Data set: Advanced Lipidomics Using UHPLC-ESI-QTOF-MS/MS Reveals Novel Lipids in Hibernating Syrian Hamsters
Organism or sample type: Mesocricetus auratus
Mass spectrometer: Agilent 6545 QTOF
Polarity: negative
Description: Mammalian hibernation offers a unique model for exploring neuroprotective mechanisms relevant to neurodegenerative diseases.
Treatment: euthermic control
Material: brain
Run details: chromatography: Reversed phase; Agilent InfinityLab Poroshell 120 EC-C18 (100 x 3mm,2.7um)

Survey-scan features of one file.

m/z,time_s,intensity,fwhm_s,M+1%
259.093,43,8.8e2,3,-
353.050,43,8.2e2,2,-
103.040,43,7.3e2,5,-
136.891,43,6.1e3,2,-
129.020,43,6.0e3,2,-
110.984,43,5.9e3,2,-
218.994,43,5.7e3,3,-
195.811,43,5.2e3,2,-
339.032,43,5.1e3,2,-
216.978,43,5.1e3,1,-
198.988,43,4.7e3,2,-
154.014,43,4.5e3,2,-
283.068,43,4.3e3,2,-
160.842,43,4.1e3,2,-
199.805,43,3.8e3,2,-
309.022,43,3.6e3,2,-
258.061,43,3.5e3,2,-
121.029,43,3.4e3,4,-
158.939,43,3.4e3,2,-
147.029,43,3.4e3,2,-
162.839,43,3.3e3,2,-
189.041,43,3.2e3,2,-
301.065,43,3.1e3,3,-
248.023,43,3.1e3,2,-
142.051,43,3.0e3,3,-
259.019,43,2.7e3,3,-
165.019,43,2.7e3,4,-
156.066,43,2.4e3,3,-
230.067,43,2.3e3,2,-
345.142,43,2.3e3,2,-
210.040,43,2.2e3,2,-
181.992,43,2.1e3,2,-
138.055,43,2.0e3,2,-
145.014,43,1.9e3,5,-
110.025,43,1.8e3,2,-
139.007,43,1.8e3,2,-
199.072,43,1.8e3,2,-
248.076,43,1.6e3,2,-
323.049,43,1.6e3,2,-
103.002,43,1.4e3,2,-
185.056,43,1.4e3,2,-
232.084,43,1.2e3,2,-
234.059,43,1.2e3,3,-
206.050,43,1.2e3,2,-
204.051,43,1.2e3,2,-
172.061,43,1.1e3,3,-
202.072,43,1.1e3,2,-
304.048,43,1.0e3,4,-
111.045,43,9.8e2,2,-
148.007,43,9.4e2,3,-
202.036,43,9.2e2,2,-
171.066,43,8.7e2,3,-
966.001,43,8.6e2,4,-
162.023,43,8.1e2,3,-
214.072,43,7.8e2,4,-
162.893,44,5.3e3,2,-
168.028,44,4.9e3,4,-
271.003,44,1.9e3,1,-
221.045,44,1.8e3,2,-
225.985,44,1.6e3,2,-
220.005,44,1.1e3,2,-
143.046,44,1.1e3,5,-
214.047,44,9.1e2,4,-
160.896,44,4.2e3,2,-
232.045,44,3.5e3,2,27
181.965,44,3.3e3,2,-
220.852,44,2.3e3,1,-
215.032,44,1.8e3,2,-
282.083,44,9.2e2,2,-
220.941,45,6.1e3,1,-
101.024,45,4.9e3,4,-
171.027,45,3.7e3,2,-
239.076,45,3.7e3,3,-
201.038,45,3.5e3,2,-
1083.984,45,3.4e3,3,31
113.024,45,3.3e3,4,-
188.020,45,3.2e3,1,-
243.062,45,3.2e3,5,-
230.985,45,2.2e3,4,-
203.021,45,2.1e3,1,-
125.024,45,2.1e3,4,-
257.076,45,2.0e3,3,-
222.097,45,1.9e3,3,-
220.082,45,1.5e3,3,-
209.067,45,1.4e3,3,-
101.002,45,1.4e3,3,-
180.989,45,1.4e3,5,-
205.017,45,1.3e3,2,-
131.012,45,1.1e3,7,-
149.045,45,1.1e3,2,-
244.985,45,1.0e3,2,-
383.984,45,8.2e2,3,-
213.014,45,8.2e2,3,-
183.005,45,5.6e3,3,-
1085.893,45,4.2e3,3,25
269.087,45,3.8e3,2,-
222.135,45,3.4e3,3,19
227.065,45,3.2e3,2,-
108.901,45,2.9e3,2,-
451.329,45,2.8e3,8,33
184.059,45,2.6e3,2,-
223.019,45,2.4e3,2,-
100.041,45,2.3e3,5,-
197.020,45,1.9e3,3,-
242.076,45,1.7e3,3,-
356.118,45,1.7e3,3,-
305.023,45,1.7e3,2,-
206.010,45,1.5e3,4,-
430.073,45,1.3e3,2,-
252.145,45,8.9e2,2,-
615.230,45,8.6e2,5,-
250.032,45,7.8e2,3,-
194.986,45,7.5e2,3,-
228.039,46,1.8e3,3,-
320.997,46,1.7e3,2,-
139.984,46,1.7e3,4,-
184.002,46,1.6e3,5,-
266.089,46,1.5e3,3,-
251.989,46,1.3e3,4,-
263.095,46,1.3e3,5,-
298.113,46,1.3e3,4,-
336.971,46,1.2e3,3,-
434.947,46,1.2e3,2,-
418.974,46,1.0e3,3,-
243.039,46,8.9e2,4,-
502.148,46,7.3e2,3,-
200.032,46,7.2e2,2,-
116.072,46,5.6e3,4,-
107.036,46,3.9e3,3,-
164.039,46,3.0e3,5,-
209.104,46,2.4e3,3,-
169.986,46,1.3e3,8,-
325.126,46,1.2e3,4,-
238.994,46,1.1e3,5,-
109.040,46,7.9e2,8,-
353.210,46,7.7e2,3,-
122.025,47,2.8e3,2,-
101.072,47,1.2e3,5,-
310.150,47,9.3e2,3,-
204.123,47,9.0e2,3,-
127.052,47,4.8e3,6,-
205.051,47,2.9e3,5,-
114.023,47,2.6e3,3,-
169.086,47,2.1e3,5,-
126.057,47,1.6e3,2,-
212.090,47,1.5e3,4,-
203.081,47,1.3e3,4,-
396.126,47,1.2e3,5,-
170.993,47,8.0e2,5,-
207.047,47,7.8e2,3,-
150.990,47,7.7e2,3,-
171.102,48,3.3e3,5,17
242.176,48,3.3e3,3,18
201.113,48,2.3e3,3,-
280.982,48,1.8e3,5,-
159.102,48,1.2e3,3,-
204.057,48,1.1e3,2,-
225.059,48,1.1e3,5,-
246.076,48,1.0e3,6,-
262.050,48,1.0e3,5,-
166.050,48,8.9e2,2,-
140.977,48,7.9e2,2,-
245.076,48,7.4e2,6,-
125.097,48,2.7e3,4,-
172.039,48,2.4e3,3,-
111.005,48,1.9e3,2,-
330.978,48,1.7e3,3,-
161.060,48,1.6e3,6,-
276.067,48,1.6e3,3,-
146.964,48,1.3e3,3,-
249.026,48,1.3e3,6,-
109.009,48,1.2e3,3,-
207.065,48,1.0e3,9,-
166.973,48,8.6e2,4,-
187.052,48,8.1e2,3,-
127.113,48,8.0e2,4,-
182.984,48,7.6e2,6,-
148.041,49,5.6e3,3,-
188.972,49,2.9e3,4,-
208.979,49,2.0e3,3,-
188.036,49,1.9e3,3,-
147.045,49,1.8e3,5,-
187.975,49,1.5e3,4,-
233.052,49,1.4e3,7,-
269.032,49,1.2e3,5,-
192.989,49,1.1e3,6,-
207.982,49,1.1e3,3,-
228.065,49,1.1e3,5,-
191.035,49,1.1e3,3,-
218.079,49,1.1e3,3,-
252.062,49,9.5e2,4,-
233.080,49,9.1e2,9,-
167.018,49,9.0e2,3,-
268.036,49,8.0e2,3,-
219.066,49,7.6e2,5,-
167.970,49,3.1e3,7,-
253.082,49,3.1e3,3,20
200.130,49,1.5e3,3,-
206.044,49,1.3e3,5,-
207.999,49,1.3e3,5,-
183.102,49,1.2e3,5,-
205.086,49,1.2e3,5,-
108.045,49,9.8e2,3,-
271.190,49,9.5e2,3,-
259.096,49,8.3e2,6,-
193.050,49,7.6e2,7,-
121.029,50,5.4e3,2,-
239.067,50,5.0e3,2,13
177.055,50,3.0e3,3,-
173.117,50,2.2e3,4,-
380.976,50,1.6e3,2,-
191.071,50,1.4e3,5,-
177.015,50,1.4e3,6,-
185.118,50,1.3e3,4,-
291.146,50,9.8e2,3,-
228.006,50,7.8e2,6,-
192.026,50,1.6e3,6,-
225.008,50,1.1e3,6,-
217.086,50,8.9e2,3,-
175.076,50,7.8e2,6,-
377.137,50,7.7e2,3,-
351.123,50,7.7e2,4,-
365.139,50,7.4e2,5,-
349.108,50,7.2e2,5,-
225.160,51,5.7e3,213,-
193.088,51,5.3e3,2,-
325.143,51,1.3e3,3,-
163.076,51,1.3e3,3,-
487.305,51,1.3e3,8,-
101.934,51,1.2e3,7,-
430.973,51,1.0e3,2,-
158.975,51,8.4e2,11,-
130.944,51,7.2e2,12,-
219.102,51,4.7e3,2,19
149.060,51,2.1e3,3,-
374.221,51,1.7e3,8,-
131.045,51,1.4e3,8,-
323.129,51,1.4e3,2,-
177.092,51,1.1e3,3,-
333.077,51,1.1e3,5,-
421.165,51,8.7e2,2,-
214.145,52,4.5e3,2,15
168.102,52,2.3e3,2,-
321.113,52,1.6e3,3,31
352.064,52,1.3e3,2,-
111.081,52,9.5e2,3,-
363.123,52,8.3e2,4,-
136.017,52,7.9e2,4,-
165.040,52,2.7e3,10,-
187.133,52,2.1e3,3,-
207.102,52,1.5e3,3,-
198.113,52,1.3e3,2,-
273.112,52,1.1e3,3,-
226.163,52,1.1e3,21,-
115.920,52,1.0e3,5,-
337.145,52,9.0e2,3,-
229.144,52,8.9e2,6,-
165.978,53,2.5e3,2,-
257.081,53,1.4e3,3,-
293.175,53,5.7e3,3,17
236.104,53,8.4e2,2,-
480.970,53,7.4e2,2,-
373.142,54,2.2e3,4,22
426.966,54,1.4e3,2,-
211.133,54,1.2e3,4,-
213.055,54,5.2e3,6,14
165.055,54,1.7e3,3,-
409.107,55,2.3e3,3,30
389.174,55,9.6e2,3,-
239.128,55,7.8e2,4,-
197.060,55,1.3e3,2,-
168.042,55,9.6e2,13,-
143.107,55,7.7e2,4,-
151.995,56,2.6e3,23,-
152.034,56,2.0e3,4,-
368.093,56,8.7e2,3,-
317.081,56,8.0e2,3,-
152.992,56,4.1e3,23,-
213.149,56,1.1e3,8,-
115.004,57,6.2e3,31,-
173.104,57,1.5e3,23,-
131.082,57,1.3e3,8,-
215.052,57,8.6e2,2,-
247.043,58,2.9e3,3,-
166.050,58,7.2e2,4,-
297.047,58,3.6e3,3,30
401.240,58,9.6e2,15,-
242.177,58,9.0e2,3,-
277.181,59,3.5e3,3,24
236.014,59,1.0e3,11,-
157.123,59,4.3e3,3,14
249.149,59,3.8e3,4,17
265.156,59,2.7e3,2,-
317.139,59,1.4e3,2,-
241.180,59,8.4e2,6,-
277.144,59,7.4e2,2,-
154.062,60,2.9e3,15,-
514.324,60,1.3e3,16,-
537.344,60,8.7e2,19,36
145.098,61,1.0e3,19,-
298.931,62,8.2e2,37,-
177.092,62,8.5e2,2,-
329.046,64,2.6e3,3,15
302.118,64,1.3e3,3,-
193.088,64,1.3e3,4,-
271.228,65,1.3e3,6,-
269.212,66,1.7e3,18,-
255.106,66,7.5e2,13,-
171.139,66,2.8e3,3,-
453.370,67,1.1e3,2,-
430.125,68,9.1e2,3,-
343.227,68,2.6e3,7,25
289.087,69,2.7e3,3,24
347.093,69,7.7e2,4,-
263.165,69,7.4e2,5,-
102.974,69,7.5e2,18,-
267.196,70,8.1e2,10,-
160.010,70,8.0e2,11,-
161.006,70,2.3e3,36,-
317.211,70,7.6e2,4,-
319.227,71,3.3e3,4,30
387.156,71,1.5e3,4,25
371.065,71,1.2e3,5,-
194.082,73,1.5e3,5,-
299.026,74,1.2e3,8,-
265.147,75,3.0e3,4,17
223.027,76,1.9e3,5,-
301.021,76,8.0e2,3,-
313.078,76,1.3e3,4,31
239.063,76,1.2e3,3,-
185.155,77,1.4e3,4,-
180.975,77,7.6e2,20,-
208.097,77,2.6e3,3,-
297.152,77,1.4e3,7,-
428.208,78,9.7e2,3,-
373.044,79,1.5e3,3,-
216.978,81,1.2e3,33,-
295.227,81,1.3e3,5,-
297.243,82,2.9e3,4,-
170.969,82,7.5e2,12,-
309.173,85,1.6e3,3,-
217.002,85,3.0e3,183,-
317.211,86,7.7e2,4,-
223.028,87,3.0e3,6,25
396.217,87,7.9e2,3,-
311.168,88,4.6e3,10,20
167.975,88,2.4e3,147,-
101.967,89,2.4e3,185,-
250.144,90,2.3e3,3,-
373.044,90,9.7e2,4,-
353.200,91,8.8e2,3,-
343.227,91,1.0e3,5,-
666.058,92,8.6e2,7,52
619.288,94,1.1e3,4,50
200.954,95,1.0e3,22,-
178.973,96,8.3e2,56,-
223.027,97,9.9e2,3,-
165.040,97,8.0e2,5,-
568.268,99,4.5e3,5,32
590.249,99,1.1e3,4,36
619.288,100,1.7e3,4,-
225.185,101,4.9e3,4,16
373.044,101,2.4e3,4,-
374.045,101,1.0e3,4,-
433.316,101,1.5e3,9,-
319.228,101,1.0e3,5,-
299.026,101,7.9e2,2,-
555.272,103,1.4e3,4,37
431.301,104,3.0e3,5,34
410.237,104,8.6e2,4,-
221.154,104,7.7e2,3,-
293.178,104,1.8e3,5,-
360.254,107,8.9e2,4,-
271.228,107,8.8e2,10,-
485.139,108,8.0e2,12,34
531.213,109,2.8e3,4,34
364.960,114,1.4e3,74,-
433.316,115,9.0e2,4,-
124.966,117,2.0e3,82,-
446.963,117,1.3e3,50,-
626.346,117,1.0e3,4,-
388.285,117,9.4e2,4,-
282.252,118,8.2e2,13,-
552.330,118,8.1e2,7,-
342.265,119,3.1e3,4,27
188.959,119,7.5e2,9,-
282.957,120,2.0e3,84,-
441.202,120,7.5e2,4,-
431.301,120,3.0e3,3,23
251.201,120,1.1e3,4,-
325.217,121,5.5e3,4,27
602.346,121,1.6e3,4,43
571.289,121,1.8e3,4,29
433.316,121,1.1e3,4,29
169.973,121,9.8e2,9,-
688.285,122,1.0e3,4,-
239.201,122,4.3e3,4,14
450.261,122,1.2e3,3,-
606.281,123,2.1e3,4,27
522.282,124,1.6e3,5,33
